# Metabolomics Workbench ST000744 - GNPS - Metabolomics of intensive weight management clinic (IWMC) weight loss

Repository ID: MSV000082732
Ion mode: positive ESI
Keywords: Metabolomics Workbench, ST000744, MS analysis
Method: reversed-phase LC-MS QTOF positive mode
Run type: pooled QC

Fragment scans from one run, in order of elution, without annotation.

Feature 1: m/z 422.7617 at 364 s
- 367.1936,100%
- 368.2111,4%
- 419.2547,7%
- 422.7597,34%

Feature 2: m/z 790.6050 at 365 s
- 184.0723,24%
- 649.5239,8%
- 732.5522,100%

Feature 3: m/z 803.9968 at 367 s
- 124.9993,3%
- 184.0721,100%
- 185.0769,13%
- 603.5297,10%
- 621.4836,32%
- 745.4797,39%
- 782.5704,96%
- 783.5715,93%
- 784.5773,37%
- 786.5583,6%

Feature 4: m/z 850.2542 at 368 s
- 266.9989,5%
- 281.0508,11%
- 341.0174,12%
- 355.0698,43%
- 371.1012,33%
- 429.0884,16%
- 445.1194,21%
- 503.1053,7%
- 815.2126,18%
- 850.2513,100%

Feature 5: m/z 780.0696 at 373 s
- 146.9811,5%
- 184.0724,47%
- 185.0763,6%
- 575.5037,12%
- 597.4855,49%
- 721.4766,71%
- 758.5724,67%
- 759.5732,100%
- 760.5772,47%

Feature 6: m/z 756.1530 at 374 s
- 184.0726,100%
- 185.0744,9%

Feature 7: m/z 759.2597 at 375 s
- 86.0974,4%
- 124.9999,10%
- 184.0726,100%
- 184.9625,4%
- 185.0750,30%
- 496.3389,3%
- 497.3413,3%
- 757.1518,11%

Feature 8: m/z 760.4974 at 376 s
- 124.9997,7%
- 184.0725,100%
- 185.0752,58%
- 186.0772,32%
- 758.1516,12%

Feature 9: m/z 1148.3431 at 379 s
- 184.0721,10%
- 597.4896,13%
- 721.4989,8%
- 758.5704,100%
- 759.5744,16%
- 780.5452,80%
- 780.5768,42%
- 781.5517,16%
- 785.6123,10%
- 808.5854,39%

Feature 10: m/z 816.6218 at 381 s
- 184.0726,17%
- 758.5700,100%

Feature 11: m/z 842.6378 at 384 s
- 184.0726,11%
- 784.5861,100%
- 842.6390,24%

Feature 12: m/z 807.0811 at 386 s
- 146.9808,11%
- 184.0723,80%
- 601.5211,15%
- 602.5214,12%
- 623.4968,87%
- 624.4960,84%
- 747.4930,78%
- 748.4954,100%
- 784.5845,15%
- 785.5887,5%

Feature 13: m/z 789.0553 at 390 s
- 184.0730,52%
- 185.0749,21%
- 186.0774,21%
- 187.0824,7%
- 605.5038,21%
- 606.4897,21%
- 729.4864,83%
- 730.4836,100%
- 731.6057,40%
- 789.0670,66%

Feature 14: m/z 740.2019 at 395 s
- 184.0736,7%
- 184.0848,5%
- 185.0759,5%
- 239.2254,5%
- 313.2760,5%
- 551.5233,6%
- 557.4874,4%
- 599.4642,4%
- 599.5063,100%
- 681.5059,21%

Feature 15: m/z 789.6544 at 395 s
- 184.0721,27%
- 606.5060,2%
- 648.5113,3%
- 730.4883,6%
- 731.4882,2%
- 731.6190,7%
- 760.5894,2%
- 771.6292,2%
- 784.5898,2%
- 789.6445,100%

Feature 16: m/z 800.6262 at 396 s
- 184.0735,43%
- 185.0756,8%
- 186.0766,4%
- 742.5724,100%
- 773.5988,4%
- 798.0420,4%

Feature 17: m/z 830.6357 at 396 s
- 184.0726,18%
- 647.4968,5%
- 771.4893,8%
- 772.5850,100%

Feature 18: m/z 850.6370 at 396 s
- 184.0730,12%
- 792.5879,100%
- 850.6292,33%

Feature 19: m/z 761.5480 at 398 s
- 86.0978,4%
- 124.9998,9%
- 184.0725,100%
- 184.9614,6%
- 185.0749,40%
- 496.3383,4%
- 497.3452,5%
- 759.1625,18%

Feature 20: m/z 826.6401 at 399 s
- 184.0736,17%
- 768.5916,100%
- 808.6572,5%
- 823.9741,4%
- 826.6420,85%

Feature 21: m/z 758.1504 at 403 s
- 184.0729,100%
- 185.0754,7%

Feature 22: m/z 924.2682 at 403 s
- 266.9982,3%
- 281.0510,6%
- 341.0182,7%
- 355.0703,23%
- 371.1015,22%
- 429.0887,19%
- 445.1203,13%
- 503.1104,3%
- 889.2350,13%
- 924.2721,100%

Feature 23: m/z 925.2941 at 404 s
- 341.0182,41%
- 355.0708,100%
- 356.0717,75%
- 371.1005,95%
- 372.1011,72%
- 429.0878,77%
- 430.0924,66%
- 445.1202,54%
- 446.1192,55%
- 890.2321,98%

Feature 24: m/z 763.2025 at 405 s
- 184.0728,100%
- 185.0757,36%
- 186.0768,25%
- 357.0760,3%
- 373.0991,3%
- 385.2755,5%
- 386.2764,6%
- 761.1608,3%
- 763.1998,28%

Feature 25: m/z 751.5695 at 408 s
- 361.2735,88%
- 362.2780,100%
- 387.2895,7%
- 388.2952,9%
- 390.2777,66%
- 391.2798,61%
- 484.2834,7%
- 485.2861,11%
- 610.5275,82%
- 733.5329,9%

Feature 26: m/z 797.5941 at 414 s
- 184.0725,100%
- 185.0753,13%
- 608.5689,22%
- 625.5137,5%
- 749.5075,7%
- 786.5988,61%
- 787.6034,4%

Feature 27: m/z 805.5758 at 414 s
- 184.0726,7%
- 185.0778,2%
- 502.3232,8%
- 506.3607,6%
- 603.5286,5%
- 663.4326,3%
- 664.2604,1%
- 746.5333,3%
- 765.4584,2%
- 805.5688,100%

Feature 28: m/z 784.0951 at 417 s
- 184.0730,100%
- 185.0764,6%

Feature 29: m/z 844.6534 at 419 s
- 184.0724,11%
- 786.6002,100%
- 844.6457,32%

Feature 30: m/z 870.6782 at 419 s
- 184.0726,10%
- 812.6169,100%
- 870.6656,30%

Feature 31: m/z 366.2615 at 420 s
- 88.1134,100%
- 279.0905,7%
- 366.2576,17%

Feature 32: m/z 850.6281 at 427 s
- 184.0722,8%
- 667.4987,1%
- 762.5948,1%
- 763.6034,13%
- 768.5977,1%
- 790.4895,1%
- 791.4951,10%
- 836.6253,1%
- 847.9165,1%
- 850.6230,100%

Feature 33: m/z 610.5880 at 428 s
- 59.0620,13%
- 264.2658,1%
- 311.2594,1%
- 312.2684,1%
- 337.2764,1%
- 339.2834,1%
- 534.5147,2%
- 575.4916,12%
- 593.5086,2%
- 610.5886,100%

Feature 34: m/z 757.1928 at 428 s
- 184.0731,100%
- 614.5580,16%
- 615.5836,30%
- 616.5645,12%
- 616.5926,4%
- 616.6119,12%
- 698.5245,45%
- 698.5618,4%

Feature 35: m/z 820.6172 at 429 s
- 184.0729,21%
- 762.6021,77%
- 820.6257,100%

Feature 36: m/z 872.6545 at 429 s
- 184.0724,10%
- 602.3559,1%
- 689.5403,1%
- 771.5993,1%
- 785.6576,3%
- 813.5991,1%
- 813.6360,2%
- 814.6202,22%
- 872.6536,100%

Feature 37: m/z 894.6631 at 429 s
- 184.0704,14%
- 763.6051,12%
- 836.6191,100%
- 876.6822,14%
- 876.7272,4%

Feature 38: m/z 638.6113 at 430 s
- 271.2150,4%
- 283.2650,13%
- 311.2948,10%
- 453.1496,4%
- 509.1841,5%
- 509.2092,4%
- 565.2431,4%
- 565.2574,5%
- 621.3113,30%
- 638.6124,100%

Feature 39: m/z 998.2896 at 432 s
- 281.0509,5%
- 341.0180,6%
- 355.0695,19%
- 371.1019,19%
- 429.0894,14%
- 445.1214,13%
- 503.1072,7%
- 519.1388,2%
- 963.2390,14%
- 998.2914,100%

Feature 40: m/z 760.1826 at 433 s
- 184.0724,100%
- 185.0749,11%

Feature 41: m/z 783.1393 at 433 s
- 124.9978,4%
- 184.0720,100%
- 185.0752,12%
- 641.5334,10%
- 642.5510,37%
- 642.5941,4%
- 723.5248,4%
- 723.5569,4%
- 724.5205,7%
- 724.5395,3%

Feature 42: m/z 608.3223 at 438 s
- 261.2206,4%
- 280.1177,5%
- 281.1201,4%
- 313.2728,18%
- 335.2572,8%
- 337.1836,4%
- 337.2744,4%
- 573.4877,73%
- 591.4971,13%
- 608.3250,100%

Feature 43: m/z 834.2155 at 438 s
- 184.0737,8%
- 355.0696,24%
- 371.1016,28%
- 429.0880,11%
- 445.1180,11%
- 650.5841,11%
- 651.5859,23%
- 774.5759,13%
- 775.5752,40%
- 834.2191,100%

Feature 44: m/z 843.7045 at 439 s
- 184.0731,21%
- 785.6519,100%
- 787.6024,18%

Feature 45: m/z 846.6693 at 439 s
- 184.0732,14%
- 788.6177,100%

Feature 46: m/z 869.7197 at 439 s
- 184.0726,15%
- 811.6689,100%
- 869.7162,20%

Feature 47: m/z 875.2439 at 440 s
- 184.0748,24%
- 185.0786,3%
- 788.6191,100%
- 816.6492,15%
- 817.6429,34%
- 875.2467,43%

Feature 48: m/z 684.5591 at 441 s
- 313.2488,5%
- 337.2777,16%
- 363.2874,6%
- 387.2858,11%
- 429.0856,4%
- 643.2941,6%
- 649.5171,47%
- 649.5563,5%
- 667.5325,46%
- 684.5628,100%

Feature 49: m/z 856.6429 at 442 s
- 184.0729,12%
- 796.6367,2%
- 798.6342,33%
- 856.6446,100%

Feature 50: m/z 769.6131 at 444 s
- 184.0699,8%
- 262.2502,2%
- 610.5792,15%
- 627.5171,3%
- 628.6013,48%
- 667.2313,3%
- 667.2507,3%
- 708.5692,4%
- 751.6237,9%
- 769.6058,100%

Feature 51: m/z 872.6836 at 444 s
- 184.0726,12%
- 814.6329,100%

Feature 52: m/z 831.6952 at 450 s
- 184.0721,19%
- 773.6509,28%
- 831.6847,100%

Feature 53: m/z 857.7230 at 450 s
- 184.0721,15%
- 797.6555,3%
- 799.6605,100%

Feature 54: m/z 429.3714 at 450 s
- 163.1183,2%
- 165.0898,33%
- 177.0926,2%
- 191.1055,4%
- 203.1010,2%
- 205.1212,5%
- 219.1367,2%
- 233.1493,2%
- 401.3432,2%
- 429.3755,100%

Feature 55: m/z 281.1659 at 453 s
- 121.0277,4%
- 122.0320,4%
- 123.0299,4%
- 149.0223,60%
- 150.0266,87%
- 151.0269,100%
- 206.0855,9%
- 207.0919,12%
- 281.1637,20%

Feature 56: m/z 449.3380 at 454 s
- 59.0621,36%
- 162.9369,2%
- 162.9495,3%
- 262.2452,3%
- 410.3080,10%
- 410.8127,5%
- 419.3064,38%
- 419.7922,2%
- 419.8131,8%
- 449.3394,100%

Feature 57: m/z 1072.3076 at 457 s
- 281.0507,4%
- 341.0179,4%
- 355.0696,16%
- 371.1018,15%
- 429.0898,10%
- 445.1221,11%
- 503.1069,5%
- 519.1396,2%
- 1037.2662,14%
- 1072.3126,100%

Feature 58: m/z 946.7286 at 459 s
- 264.2628,6%
- 586.5971,13%
- 604.6008,54%
- 622.6140,8%
- 815.7043,7%
- 886.6445,12%
- 886.6891,6%
- 928.6625,8%
- 928.7154,75%
- 946.7231,100%

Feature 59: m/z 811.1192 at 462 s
- 184.0731,30%
- 626.5834,14%
- 627.5859,56%
- 628.5275,3%
- 628.5922,37%
- 750.5674,10%
- 750.5992,4%
- 751.5791,100%
- 752.5871,57%
- 787.6722,13%

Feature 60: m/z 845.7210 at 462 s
- 184.0727,16%
- 787.6688,100%
- 845.7153,22%

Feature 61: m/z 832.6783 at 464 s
- 184.0732,26%
- 612.5950,6%
- 630.6196,5%
- 649.5187,23%
- 652.6240,11%
- 670.6326,30%
- 691.5894,7%
- 773.5034,14%
- 773.5309,4%
- 774.6368,100%

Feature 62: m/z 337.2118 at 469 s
- 59.0629,100%
- 279.0947,10%
- 337.2132,60%

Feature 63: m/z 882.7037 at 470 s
- 184.0727,11%
- 824.6529,100%
- 882.6993,28%

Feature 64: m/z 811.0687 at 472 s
- 184.0732,5%
- 264.2680,33%
- 612.6105,13%
- 628.5974,5%
- 630.6193,49%
- 631.6247,10%
- 648.6321,6%
- 752.5935,11%
- 792.6717,100%
- 793.6755,26%

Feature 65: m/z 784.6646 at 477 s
- 184.0725,52%
- 219.1762,4%
- 236.2364,9%
- 264.2699,12%
- 586.5919,12%
- 604.6029,44%
- 622.6084,8%
- 643.6043,9%
- 725.5107,6%
- 766.6567,100%

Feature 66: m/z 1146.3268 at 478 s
- 281.0513,4%
- 341.0184,5%
- 355.0709,16%
- 371.1021,16%
- 429.0893,15%
- 445.1210,13%
- 503.1085,6%
- 519.1353,3%
- 1111.2927,17%
- 1146.3293,100%

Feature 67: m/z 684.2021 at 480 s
- 147.0651,2%
- 207.0313,3%
- 221.0833,6%
- 266.9964,3%
- 281.0507,4%
- 341.0168,23%
- 355.0700,15%
- 400.9837,3%
- 429.0885,37%
- 684.2023,100%

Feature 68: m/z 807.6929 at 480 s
- 184.0722,4%
- 420.3223,1%
- 624.5074,2%
- 624.5986,2%
- 624.6262,6%
- 643.5082,1%
- 748.5391,4%
- 748.6028,18%
- 772.6354,2%
- 807.6852,100%

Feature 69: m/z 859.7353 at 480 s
- 184.0719,15%
- 801.6823,100%
- 859.7230,45%

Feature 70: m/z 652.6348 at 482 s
- 355.2856,33%
- 379.2832,18%
- 407.3208,10%
- 435.3488,15%
- 519.4419,9%
- 547.4687,10%
- 575.4993,10%
- 617.5455,20%
- 634.6105,8%
- 652.6252,100%

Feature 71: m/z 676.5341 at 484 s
- 184.0671,6%
- 197.0790,23%
- 616.1730,100%
- 616.2035,13%
- 641.5162,12%
- 641.5520,6%
- 641.5681,9%
- 658.6315,42%
- 659.4993,25%
- 659.5568,15%

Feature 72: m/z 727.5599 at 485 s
- 327.2368,2%
- 645.5346,18%
- 665.4990,7%
- 667.5354,4%
- 669.4777,3%
- 686.4127,3%
- 686.4376,7%
- 709.5986,6%
- 709.6292,4%
- 727.5648,100%

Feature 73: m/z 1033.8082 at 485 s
- 413.2650,29%
- 642.5729,4%
- 643.5281,100%
- 1033.8104,46%

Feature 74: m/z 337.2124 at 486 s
- 59.0624,100%
- 279.0923,4%
- 337.2146,58%

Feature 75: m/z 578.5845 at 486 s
- 266.2860,25%
- 268.3053,3%
- 284.2995,2%
- 301.1370,22%
- 312.3229,6%
- 312.3383,2%
- 560.5396,2%
- 560.5771,31%
- 560.6019,2%
- 578.5867,100%

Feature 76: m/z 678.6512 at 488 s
- 59.0632,7%
- 379.2895,10%
- 381.2997,12%
- 383.3094,5%
- 573.4926,6%
- 580.5205,4%
- 580.5468,4%
- 601.5527,3%
- 602.5859,5%
- 678.6513,100%

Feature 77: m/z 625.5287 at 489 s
- 59.0625,18%
- 250.0883,6%
- 572.5709,8%
- 590.5403,13%
- 625.5285,100%

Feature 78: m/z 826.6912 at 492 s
- 184.0727,23%
- 654.6158,10%
- 767.6198,4%
- 778.6061,13%
- 815.7001,100%
- 816.7058,21%

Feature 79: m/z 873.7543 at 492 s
- 184.0728,13%
- 815.7006,100%
- 873.7542,21%

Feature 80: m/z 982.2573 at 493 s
- 266.9965,1%
- 281.0509,3%
- 341.0194,4%
- 355.0685,13%
- 371.1006,15%
- 429.0893,7%
- 445.1183,12%
- 503.1055,1%
- 519.1371,2%
- 982.2595,100%

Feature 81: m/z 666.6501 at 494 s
- 59.0628,4%
- 264.2704,3%
- 282.2824,2%
- 311.2995,2%
- 337.2707,3%
- 369.3339,4%
- 630.6076,2%
- 631.5618,24%
- 648.6272,19%
- 666.6432,100%

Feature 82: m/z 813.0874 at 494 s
- 184.0723,100%
- 278.2805,5%
- 632.6317,38%
- 650.6415,6%
- 650.6744,5%
- 787.6010,9%
- 788.5875,5%
- 794.6677,10%
- 794.6995,33%
- 795.6923,4%

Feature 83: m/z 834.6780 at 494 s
- 184.0734,31%
- 361.2728,100%
- 474.3689,97%
- 614.6259,34%
- 632.6352,42%
- 693.6188,96%
- 775.5293,15%
- 775.5777,15%
- 805.1371,42%
- 805.6351,32%

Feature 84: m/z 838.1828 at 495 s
- 654.6161,35%
- 655.6179,46%
- 778.6071,48%
- 779.6112,100%
- 838.1821,8%

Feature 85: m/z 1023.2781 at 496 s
- 59.0629,3%
- 413.2654,3%
- 603.5184,2%
- 633.5081,7%
- 837.6732,7%
- 838.7210,2%
- 878.6873,3%
- 878.7184,2%
- 1006.7947,3%
- 1023.2825,100%

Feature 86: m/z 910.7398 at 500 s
- 184.0734,7%
- 492.3727,22%
- 850.6343,4%
- 850.6633,3%
- 852.6832,100%
- 875.7073,8%

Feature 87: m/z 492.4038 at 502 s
- 60.0846,5%
- 102.1281,100%
- 492.4085,77%

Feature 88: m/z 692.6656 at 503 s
- 59.0630,6%
- 301.1425,20%
- 302.1423,9%
- 413.2650,45%
- 414.2701,80%
- 674.6614,3%
- 692.6647,100%

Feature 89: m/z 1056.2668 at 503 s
- 281.0498,7%
- 341.0214,19%
- 355.0727,8%
- 371.0907,14%
- 371.1147,8%
- 429.0883,15%
- 445.1194,7%
- 834.6804,6%
- 852.7188,6%
- 1056.2695,100%

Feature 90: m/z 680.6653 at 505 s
- 59.0629,12%
- 381.3007,8%
- 383.3152,7%
- 463.3782,6%
- 495.2621,12%
- 519.4416,5%
- 551.3281,12%
- 607.3890,19%
- 663.4529,61%
- 680.6669,100%

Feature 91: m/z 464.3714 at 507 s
- 74.0984,83%
- 425.3187,5%
- 434.3353,52%
- 434.8403,5%
- 447.1225,17%
- 447.3628,8%
- 464.3656,100%

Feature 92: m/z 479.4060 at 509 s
- 88.1125,100%
- 89.1159,24%

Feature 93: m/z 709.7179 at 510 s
- 59.0623,2%
- 88.1131,21%
- 264.2656,1%
- 586.5897,1%
- 604.5938,10%
- 604.6526,1%
- 622.5900,2%
- 622.6259,4%
- 669.2291,1%
- 709.7169,100%

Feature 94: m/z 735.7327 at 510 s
- 88.1132,16%
- 262.2552,2%
- 280.2647,2%
- 282.2782,3%
- 612.6031,4%
- 630.5880,2%
- 630.6216,15%
- 648.6415,8%
- 727.5610,2%
- 735.7335,100%

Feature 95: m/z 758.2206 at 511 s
- 147.0650,2%
- 184.0731,2%
- 221.0842,4%
- 281.0512,20%
- 341.0186,10%
- 355.0699,7%
- 415.0376,7%
- 429.0891,11%
- 503.1087,17%
- 758.2214,100%

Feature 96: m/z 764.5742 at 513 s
- 59.0644,1%
- 102.1288,7%
- 184.0718,2%
- 282.2819,6%
- 369.3535,2%
- 385.2769,4%
- 579.5350,25%
- 623.5048,1%
- 663.4412,2%
- 764.5684,100%

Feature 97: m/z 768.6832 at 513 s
- 88.1118,14%
- 184.0735,28%
- 282.2753,22%
- 310.3170,13%
- 369.3569,17%
- 389.3002,15%
- 579.5330,21%
- 627.5189,33%
- 686.5783,18%
- 768.6909,100%

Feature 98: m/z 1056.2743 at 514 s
- 266.9985,1%
- 281.0517,3%
- 341.0179,4%
- 355.0706,11%
- 371.1019,15%
- 429.0910,7%
- 445.1207,10%
- 503.1071,2%
- 519.1420,2%
- 1056.2788,100%

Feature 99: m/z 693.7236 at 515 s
- 88.1124,20%
- 301.1397,14%
- 302.1421,20%
- 303.1441,12%
- 413.2648,27%
- 414.2712,52%
- 415.2746,47%
- 579.5410,25%
- 658.5889,70%
- 693.7205,100%

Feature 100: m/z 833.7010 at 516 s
- 184.0731,7%
- 519.4373,3%
- 520.4315,3%
- 616.5051,6%
- 650.5286,4%
- 773.4223,5%
- 774.5914,3%
- 798.6675,9%
- 816.6577,4%
- 833.7016,100%
